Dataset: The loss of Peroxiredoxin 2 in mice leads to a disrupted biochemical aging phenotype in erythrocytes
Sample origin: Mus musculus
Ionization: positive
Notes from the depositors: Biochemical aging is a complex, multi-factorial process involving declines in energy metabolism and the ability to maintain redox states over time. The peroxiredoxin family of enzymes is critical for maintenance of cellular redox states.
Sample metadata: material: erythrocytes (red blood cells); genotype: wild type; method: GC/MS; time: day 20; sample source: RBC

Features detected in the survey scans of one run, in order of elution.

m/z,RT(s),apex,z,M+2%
354.6,890,1.1e5,-,-
328.0,890,1.0e5,-,-
162.6,890,7.4e4,-,-
253.1,890,9.5e4,-,-
177.9,890,6.9e4,-,-
250.9,890,7.3e4,-,-
356.5,890,6.4e4,-,-
165.1,891,7.8e4,-,-
355.9,891,8.6e4,-,-
339.7,891,8.2e4,-,-
108.1,891,6.3e4,-,-
248.9,891,1.1e5,-,-
69.9,891,6.1e4,-,-
130.3,891,6.0e4,-,-
428.8,892,9.2e4,-,-
87.0,892,9.2e4,-,-
144.7,892,6.4e4,-,-
203.0,892,6.0e4,-,-
329.4,892,6.2e4,-,-
431.2,892,6.0e4,-,-
222.2,892,6.4e4,-,-
340.4,893,1.3e5,-,-
134.1,893,6.9e4,-,-
324.2,893,6.6e4,-,-
356.2,893,8.1e4,-,-
121.2,893,6.6e4,-,-
145.8,893,7.4e4,-,-
401.1,893,6.4e4,-,-
399.2,893,5.9e4,-,-
210.2,894,8.3e4,-,-
194.1,894,9.2e4,-,-
97.1,894,8.2e4,-,-
238.9,894,7.2e4,-,-
95.7,894,1.3e5,-,-
339.2,894,6.9e4,-,-
176.3,894,6.0e4,-,-
162.8,895,8.9e4,-,-
79.2,895,7.7e4,-,-
204.4,895,7.5e4,-,-
337.8,895,6.5e4,-,-
266.3,895,6.1e4,-,-
52.2,895,6.0e4,-,-
77.1,896,6.3e4,-,-
205.2,896,1.8e5,-,-
249.1,896,1.1e5,-,-
190.3,896,7.4e4,-,-
279.2,896,6.2e4,-,-
220.1,896,6.0e4,-,-
416.1,896,6.7e4,-,-
95.2,896,8.7e4,-,-
284.2,897,7.8e4,-,-
219.1,897,9.9e4,-,-
85.1,897,6.2e4,-,-
120.8,897,6.5e4,-,-
250.3,897,6.2e4,-,-
205.8,898,2.1e5,-,-
222.2,898,6.2e4,-,-
205.0,898,1.4e5,-,-
328.1,898,1.0e5,-,-
55.1,898,1.0e5,-,-
189.3,898,7.8e4,-,-
324.7,898,1.4e5,-,-
327.3,898,1.3e5,-,-
178.2,898,6.7e4,-,-
313.2,898,6.4e4,-,-
299.1,899,7.5e4,1,-
133.3,899,1.7e5,-,-
326.1,899,9.4e4,-,-
339.2,899,8.6e4,-,-
429.1,899,1.7e5,-,-
146.3,899,1.2e5,-,-
160.7,899,5.9e4,-,-
356.2,900,8.3e4,-,-
57.2,900,7.4e4,-,-
312.7,900,6.3e4,-,-
324.4,900,1.2e5,-,-
145.2,900,9.3e4,-,-
339.9,900,8.2e4,-,-
344.1,900,7.0e4,-,-
129.0,900,1.6e5,-,-
430.2,900,1.1e5,-,-
69.1,900,8.2e4,-,-
134.1,900,7.4e4,-,-
121.2,900,6.9e4,-,-
91.1,900,6.9e4,-,-
95.2,900,1.5e5,-,-
266.3,900,1.1e5,-,-
279.1,900,6.4e4,-,-
119.0,901,1.3e5,-,-
97.0,901,8.5e4,-,-
328.3,901,7.6e4,-,-
431.2,901,7.4e4,-,-
82.1,901,5.9e4,-,-
205.8,901,1.9e5,-,-
194.4,901,8.7e4,-,-
79.2,901,6.9e4,-,-
179.1,901,6.2e4,-,-
249.1,901,1.1e5,-,-
239.2,901,7.3e4,-,-
146.0,902,9.0e4,-,-
